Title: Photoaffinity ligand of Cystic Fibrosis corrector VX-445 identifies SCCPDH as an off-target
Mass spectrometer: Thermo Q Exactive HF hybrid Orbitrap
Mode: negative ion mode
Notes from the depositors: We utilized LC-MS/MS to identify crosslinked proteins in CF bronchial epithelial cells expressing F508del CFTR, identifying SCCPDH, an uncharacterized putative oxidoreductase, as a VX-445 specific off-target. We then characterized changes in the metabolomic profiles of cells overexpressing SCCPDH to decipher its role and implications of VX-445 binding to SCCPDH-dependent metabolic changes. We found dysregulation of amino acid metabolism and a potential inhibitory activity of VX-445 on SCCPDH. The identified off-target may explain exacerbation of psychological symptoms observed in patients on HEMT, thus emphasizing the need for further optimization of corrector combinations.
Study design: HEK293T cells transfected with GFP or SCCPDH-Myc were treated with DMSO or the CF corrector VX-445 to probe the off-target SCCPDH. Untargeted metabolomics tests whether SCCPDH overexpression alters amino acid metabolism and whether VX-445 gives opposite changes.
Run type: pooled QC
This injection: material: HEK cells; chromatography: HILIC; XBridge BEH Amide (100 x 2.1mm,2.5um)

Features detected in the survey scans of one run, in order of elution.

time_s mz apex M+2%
1221 107.025 5.3e4 -
1221 107.025 5.8e4 -
1222 121.040 3.7e4 -
1222 89.024 1.4e5 -
1223 132.867 1.6e5 -
1223 96.970 2.1e5 -
1223 91.030 3.1e4 -
1224 134.046 5.5e4 -
1225 107.025 5.5e4 -
1226 89.024 1.3e5 -
1226 78.959 7.1e4 -
1226 96.970 2.0e5 -
1226 89.024 1.3e5 -
1227 109.040 4.3e4 -
1227 91.030 2.9e4 -
1227 107.025 5.5e4 -
1228 134.046 5.0e4 -
1228 132.867 1.7e5 -
1228 90.010 5.3e4 -
1229 89.024 1.3e5 -
1229 91.030 3.1e4 -
1230 89.024 1.3e5 -
1230 104.025 4.0e4 -
1231 91.030 3.2e4 -
1232 90.010 5.3e4 -
1232 89.024 1.3e5 -
1232 96.970 2.0e5 -
1233 107.025 5.5e4 -
1233 95.025 3.7e4 -
1233 90.010 5.4e4 -
1234 106.041 1.6e5 -
1234 109.040 4.4e4 -
1234 96.969 2.0e5 -
1237 96.970 2.0e5 -
1237 89.024 1.3e5 -
1237 107.025 5.4e4 -
1237 90.010 5.2e4 -
1237 134.047 4.8e4 -
1239 91.030 3.3e4 -
1239 90.010 4.9e4 -
1239 132.867 1.7e5 -
1239 134.046 5.0e4 -
1240 90.010 4.8e4 -
1241 90.010 5.5e4 -
1243 96.970 2.0e5 -
1245 104.025 4.7e4 -
1245 90.010 5.2e4 -
1246 107.025 6.1e4 -
1246 134.047 5.1e4 -
1247 90.010 4.7e4 -
1247 96.970 2.0e5 -
1248 96.970 1.8e5 -
1250 132.867 1.8e5 -
1250 90.010 5.5e4 -
1250 134.046 4.8e4 -
1252 106.041 9.8e4 -
1252 91.030 2.9e4 -
1253 78.959 7.2e4 -
1253 89.024 1.3e5 -
1255 89.024 1.2e5 -
1255 146.965 1.0e5 -
1256 91.030 2.8e4 -
1257 132.867 1.7e5 -
1258 91.030 2.8e4 -
1259 78.959 6.8e4 -
1259 134.046 4.9e4 -
1259 91.030 3.1e4 -
1259 96.970 1.9e5 -
1260 132.867 1.7e5 -
1260 89.024 1.2e5 -
1260 96.969 2.0e5 -
1260 90.010 5.1e4 -
1261 91.030 3.3e4 -
1261 89.024 1.2e5 -
1263 89.024 1.3e5 -
1265 89.024 1.2e5 -
1267 109.040 4.0e4 -
1267 96.969 1.9e5 -
1268 107.025 5.4e4 -
1268 132.867 1.8e5 -
1269 90.010 5.2e4 -
1269 134.046 5.0e4 -
1270 89.024 1.2e5 -
1270 96.970 1.9e5 -
1270 91.030 3.4e4 -
1271 89.024 1.3e5 -
1271 107.025 5.5e4 -
1272 134.046 4.8e4 -
1273 78.959 7.3e4 -
1273 134.046 5.0e4 -
1274 89.024 1.3e5 -
1274 96.969 1.9e5 -
1275 96.970 1.9e5 -
1278 96.970 1.8e5 -
1278 132.867 1.7e5 -
1278 89.024 1.3e5 -
1279 96.970 1.9e5 -
1281 96.970 1.8e5 -
1282 132.867 1.7e5 -
1283 91.030 3.3e4 -
1283 96.970 1.9e5 -
1284 132.867 1.7e5 -
1284 90.010 5.3e4 -
1287 107.025 5.3e4 -
1288 89.024 1.3e5 22
1289 106.041 6.7e4 -
1292 96.970 1.9e5 -
1292 90.010 5.1e4 -
1293 134.047 5.4e4 -
1293 96.969 1.8e5 -
1293 91.030 3.0e4 -
1293 107.025 5.7e4 -
1294 132.867 1.8e5 -
1295 96.970 1.9e5 -
1296 134.047 4.7e4 -
1297 90.010 5.0e4 -
1298 96.970 1.8e5 -
1298 89.024 1.4e5 -
1299 91.030 2.7e4 -
1300 134.047 4.9e4 -
1304 96.970 1.7e5 -
1305 91.030 3.1e4 -
1305 106.041 8.4e4 -
1306 78.959 6.4e4 -
1307 132.867 1.7e5 -
1307 89.024 1.3e5 -
1307 96.970 1.8e5 -
1310 90.010 5.1e4 -
1311 96.970 1.8e5 -
1311 132.867 1.7e5 -
1313 96.970 1.8e5 -
1313 89.024 1.3e5 -
1314 78.959 6.6e4 -
1317 134.047 5.0e4 -
1318 96.970 1.8e5 -
1318 91.030 3.1e4 -
1319 106.041 1.0e5 -
1319 90.010 5.2e4 -
1320 96.970 1.8e5 -
1320 89.024 1.3e5 -
1322 132.867 1.8e5 -
1324 96.970 1.8e5 -
1324 134.047 4.9e4 -
1327 89.024 1.3e5 -
1327 134.047 4.8e4 -
1328 96.970 1.7e5 -
1328 91.030 3.1e4 -
1334 89.024 1.2e5 -
1338 164.956 4.0e4 -
1338 96.970 1.8e5 -
1338 89.024 1.3e5 -
1338 132.867 1.6e5 -
1342 96.970 1.7e5 -
1343 104.025 4.3e4 -
1343 106.041 8.2e4 -
1343 96.970 1.7e5 -
1343 89.024 1.3e5 -
1345 132.867 1.7e5 -
1352 91.030 3.0e4 -
1354 132.867 1.7e5 -
1355 89.024 1.3e5 -
1355 96.970 1.7e5 -
1357 78.959 6.3e4 -
1358 132.867 1.6e5 -
1359 107.025 5.4e4 -
1360 132.867 1.6e5 -
1362 96.970 1.7e5 -
1363 91.030 2.9e4 -
1363 89.024 1.3e5 -
1366 96.970 1.6e5 -
1368 91.030 3.2e4 -
1370 89.024 1.3e5 -
1370 96.970 1.6e5 -
1371 132.867 1.7e5 -
1375 89.024 1.3e5 -
1379 89.024 1.2e5 -
1380 132.867 1.6e5 -
1380 96.970 1.7e5 -
1380 134.047 5.2e4 -
1382 107.025 4.8e4 -
1382 89.024 1.2e5 -
1382 106.041 2.0e5 -
1382 109.040 5.0e4 -
1387 89.024 1.3e5 -
1389 132.867 1.7e5 -
1390 96.970 1.5e5 -
1398 96.970 1.6e5 -
1400 106.041 1.0e5 -
1403 96.970 1.5e5 -
1408 96.970 1.5e5 -
1408 134.046 4.8e4 -
1408 91.030 3.1e4 -
1410 96.970 1.5e5 -
1412 89.024 1.2e5 -
1413 132.867 1.7e5 -
1413 96.970 1.5e5 -
1413 132.867 1.5e5 -
1414 96.970 1.5e5 -
1417 96.970 1.4e5 -
1418 89.024 1.2e5 -
1420 96.970 1.5e5 -
1422 89.024 1.3e5 -
1425 134.047 5.2e4 -
1428 96.970 1.5e5 -
1428 106.041 9.1e4 -
1429 96.970 1.4e5 -
1433 89.024 1.2e5 -
1434 96.970 1.5e5 -
1434 89.024 1.2e5 -
1434 132.867 1.7e5 -
1435 89.024 1.1e5 -
1437 96.970 1.4e5 -
1437 106.041 1.0e5 -
1441 96.970 1.4e5 -
1441 89.024 1.2e5 -
1442 132.867 1.6e5 -
1443 106.040 8.2e4 -
1446 89.024 1.2e5 -
1448 96.970 1.3e5 -
1449 96.970 1.4e5 -
1452 132.867 1.6e5 -
1453 96.970 1.3e5 -
1453 106.041 9.6e4 -
1454 89.024 1.2e5 -
1455 106.041 1.5e5 -
1456 96.970 1.3e5 -
1459 96.970 1.3e5 -
1461 96.969 1.4e5 -
1464 96.970 1.4e5 -
1464 89.024 1.2e5 -
1466 106.041 1.4e5 -
1469 106.041 1.1e5 -
1470 89.024 1.2e5 -
1474 89.024 1.2e5 -
1478 132.867 1.6e5 -
1481 96.970 1.3e5 -
1483 96.970 1.2e5 -
1485 96.970 1.2e5 -
1488 89.024 1.2e5 -
1491 106.041 1.6e5 -
1492 96.970 1.2e5 -
1497 89.024 1.3e5 -
1500 106.041 1.6e5 -
1501 132.867 1.5e5 -
1504 106.041 1.2e5 -
1509 106.041 1.4e5 -
1510 96.970 1.2e5 -
1514 132.867 1.5e5 -
1515 96.970 1.1e5 -
1517 96.970 1.1e5 -
1517 106.041 1.0e5 -
1521 132.867 1.5e5 -
1522 96.970 1.1e5 -
1523 106.041 1.4e5 -
1527 106.041 1.1e5 -
1530 106.041 1.2e5 -
1533 96.970 1.1e5 -
1536 106.041 1.6e5 -
1540 106.041 1.4e5 -
1548 106.041 1.2e5 -
1552 132.867 1.5e5 -
1553 106.041 1.4e5 -
1562 106.041 1.3e5 -
1564 106.040 1.3e5 -
1568 96.970 9.5e4 -
1572 132.867 1.3e5 -
1572 106.041 1.2e5 -
1578 106.041 1.3e5 -
1582 132.867 1.3e5 -
1585 106.041 1.5e5 -
1587 106.041 1.8e5 -
1590 106.040 1.3e5 -
1592 106.040 1.2e5 -
1593 132.867 1.3e5 -
1594 106.041 1.5e5 -
1607 106.040 1.6e5 -
1610 106.041 1.7e5 -
1611 106.041 1.3e5 -
1614 106.041 1.3e5 -
1615 106.040 1.5e5 -
1620 106.041 2.0e5 -
1628 106.041 1.7e5 -
1629 106.041 1.2e5 -
1637 106.040 1.5e5 -
1640 106.041 1.5e5 -
1642 106.041 1.4e5 -
1650 106.041 1.1e5 -
1651 106.041 1.4e5 -
1654 106.041 1.3e5 -
1656 106.041 1.1e5 -
1658 106.040 1.2e5 -
1660 106.041 2.0e5 -
1662 106.041 1.8e5 -
1665 106.041 2.1e5 -
1676 106.040 1.7e5 -
1678 106.040 1.9e5 -
1680 106.041 1.4e5 -
1683 106.041 1.5e5 -
1685 106.041 1.2e5 -
1687 106.041 1.8e5 -
1691 106.040 2.0e5 -
1695 83.025 5.4e4 -
1700 106.041 1.7e5 -
1703 106.041 1.8e5 -
1709 106.040 1.4e5 -
1712 106.041 1.9e5 -
1713 106.041 1.8e5 -
1715 83.025 3.1e4 -
1724 106.041 1.7e5 -
1726 83.025 5.7e4 -
1729 106.041 1.6e5 -
1733 83.025 2.7e4 -
1734 106.041 1.4e5 -
1743 106.040 2.1e5 -
1754 106.040 1.8e5 -
1755 106.040 1.5e5 -
1758 106.041 1.4e5 -
1774 106.041 9.6e4 -
1776 83.025 2.8e4 -
1776 106.041 2.1e5 -
1777 106.041 1.6e5 -
1778 106.040 1.5e5 -
1780 106.041 1.6e5 -
1784 106.041 1.5e5 -
1785 106.041 9.3e4 -
1787 106.040 1.4e5 -
1790 106.041 1.5e5 -
1794 106.041 1.4e5 -
1798 106.041 1.6e5 -
